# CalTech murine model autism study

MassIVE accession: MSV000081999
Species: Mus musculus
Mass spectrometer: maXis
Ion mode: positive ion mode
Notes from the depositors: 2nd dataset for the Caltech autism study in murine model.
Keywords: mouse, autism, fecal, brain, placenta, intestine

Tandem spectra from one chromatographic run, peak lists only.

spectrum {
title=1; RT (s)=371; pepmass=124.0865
120.9554 [2]
124.0865 [100]
}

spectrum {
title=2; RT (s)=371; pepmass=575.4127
119.0826 [5]
202.9197 [7]
298.9349 [6]
402.0902 [5]
455.1388 [6]
467.9713 [6]
471.5363 [6]
484.9840 [6]
497.8104 [6]
575.4126 [100]
}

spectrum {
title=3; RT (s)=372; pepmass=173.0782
76.9283 [8]
84.9602 [8]
128.9850 [7]
130.0585 [11]
131.9249 [8]
145.9694 [7]
149.9412 [7]
150.0143 [15]
154.0872 [8]
173.0790 [100]
}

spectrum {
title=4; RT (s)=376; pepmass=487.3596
330.3976 [7]
352.8866 [9]
352.9883 [10]
358.9486 [12]
370.9647 [7]
414.1897 [6]
426.0699 [7]
432.7484 [7]
435.4620 [7]
487.3614 [100]
}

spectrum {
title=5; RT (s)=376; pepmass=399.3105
125.0310 [4]
135.0009 [4]
188.0686 [4]
196.9816 [4]
242.0909 [4]
247.8979 [4]
311.2962 [5]
316.9484 [4]
356.6999 [4]
399.3080 [100]
}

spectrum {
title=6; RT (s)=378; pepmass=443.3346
80.9465 [5]
129.1257 [5]
197.0130 [6]
236.9062 [5]
282.8665 [6]
320.1672 [5]
349.1000 [6]
370.9188 [5]
378.0456 [10]
443.3363 [100]
}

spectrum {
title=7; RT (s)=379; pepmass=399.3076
80.9467 [15]
212.9625 [11]
254.1642 [12]
256.0874 [13]
266.1228 [12]
314.0940 [11]
323.0565 [13]
338.9073 [11]
361.2212 [11]
399.3080 [100]
}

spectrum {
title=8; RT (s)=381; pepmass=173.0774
130.9296 [8]
131.9278 [7]
131.9823 [12]
150.8961 [14]
151.9369 [5]
155.9733 [7]
167.9563 [8]
173.0780 [100]
}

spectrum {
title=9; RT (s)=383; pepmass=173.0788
130.0614 [12]
131.9164 [17]
137.9544 [6]
144.0838 [11]
149.9402 [8]
150.0151 [8]
158.9925 [8]
167.9526 [7]
168.9048 [5]
173.0762 [100]
}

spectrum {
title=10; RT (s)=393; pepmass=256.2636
85.0979 [5]
98.9833 [10]
112.9827 [6]
119.0151 [8]
151.1372 [10]
179.0249 [13]
196.8592 [6]
213.7506 [6]
252.9503 [8]
256.2662 [100]
}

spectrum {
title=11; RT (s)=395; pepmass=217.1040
80.9466 [5]
101.0010 [6]
137.0437 [10]
151.9403 [8]
158.0025 [5]
197.9753 [5]
206.1245 [7]
207.0279 [5]
214.9418 [7]
217.1037 [100]
}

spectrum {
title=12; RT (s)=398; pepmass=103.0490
79.0180 [48]
88.0240 [90]
90.8992 [10]
91.0269 [15]
91.0498 [9]
91.0687 [5]
97.0271 [100]
100.0300 [12]
}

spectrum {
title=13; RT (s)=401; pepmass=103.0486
79.0166 [20]
88.0224 [100]
97.0266 [50]
103.0477 [6]
}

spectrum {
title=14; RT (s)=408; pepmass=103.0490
79.0171 [38]
88.0232 [100]
90.9960 [9]
97.0059 [8]
97.0273 [29]
98.0269 [6]
100.0298 [15]
}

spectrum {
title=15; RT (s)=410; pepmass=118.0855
94.0108 [11]
118.0851 [100]
}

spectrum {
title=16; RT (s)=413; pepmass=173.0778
130.9341 [7]
131.0275 [7]
131.9267 [9]
131.9494 [10]
148.9421 [5]
149.9411 [12]
150.0108 [8]
161.0351 [10]
167.9473 [9]
173.0765 [100]
}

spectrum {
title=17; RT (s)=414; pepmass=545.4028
115.9622 [8]
226.9527 [7]
292.9675 [9]
372.1255 [7]
430.4991 [7]
431.9968 [8]
454.7325 [12]
498.9997 [13]
521.8556 [7]
545.4061 [100]
}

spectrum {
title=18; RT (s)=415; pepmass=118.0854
92.0388 [4]
118.0847 [100]
}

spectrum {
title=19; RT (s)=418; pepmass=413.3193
90.9681 [9]
135.0253 [13]
224.9375 [9]
227.0390 [8]
231.8644 [8]
244.8590 [11]
343.2106 [8]
372.2798 [8]
395.2153 [8]
413.3203 [100]
}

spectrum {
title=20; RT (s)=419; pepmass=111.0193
86.9997 [100]
88.0060 [26]
96.0062 [36]
97.0077 [39]
97.0322 [28]
98.0081 [28]
99.0121 [52]
106.0153 [62]
109.0200 [33]
111.0214 [30]
}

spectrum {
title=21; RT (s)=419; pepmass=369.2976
138.0547 [8]
181.9473 [8]
187.9899 [9]
209.0463 [10]
234.0168 [7]
245.9586 [8]
316.9987 [8]
325.8487 [8]
367.1868 [10]
369.2950 [100]
}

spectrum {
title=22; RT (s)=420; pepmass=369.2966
206.9467 [10]
218.1286 [14]
220.8885 [11]
275.9211 [8]
303.0250 [10]
311.2082 [10]
319.8949 [13]
352.2733 [17]
367.2079 [18]
369.2975 [100]
}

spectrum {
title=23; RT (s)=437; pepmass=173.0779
117.9600 [12]
130.0622 [22]
131.9338 [14]
133.9282 [11]
140.0331 [7]
149.9449 [13]
150.0071 [8]
165.0040 [7]
167.0156 [9]
173.0784 [100]
}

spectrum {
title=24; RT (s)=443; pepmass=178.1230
119.0480 [23]
135.9200 [9]
140.9997 [6]
145.9909 [10]
153.9376 [17]
163.9679 [11]
169.0309 [6]
178.1197 [100]
}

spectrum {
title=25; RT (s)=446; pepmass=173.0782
132.8881 [8]
149.9382 [14]
150.9410 [5]
154.9603 [8]
173.0773 [100]
}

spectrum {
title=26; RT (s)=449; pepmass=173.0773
112.9558 [6]
117.0697 [8]
130.9656 [7]
131.9311 [12]
149.9376 [12]
154.1282 [5]
154.9594 [6]
165.9687 [6]
167.9323 [5]
173.0778 [100]
}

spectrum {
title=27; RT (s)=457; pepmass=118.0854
97.9201 [10]
118.0858 [100]
}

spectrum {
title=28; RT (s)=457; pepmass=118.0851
93.9456 [6]
118.0862 [100]
}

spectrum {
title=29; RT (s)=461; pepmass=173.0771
85.0645 [18]
130.0622 [17]
130.9624 [11]
148.9982 [13]
149.9441 [5]
154.9606 [12]
173.0778 [100]
}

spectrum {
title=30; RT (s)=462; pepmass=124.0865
115.9610 [4]
124.0860 [100]
}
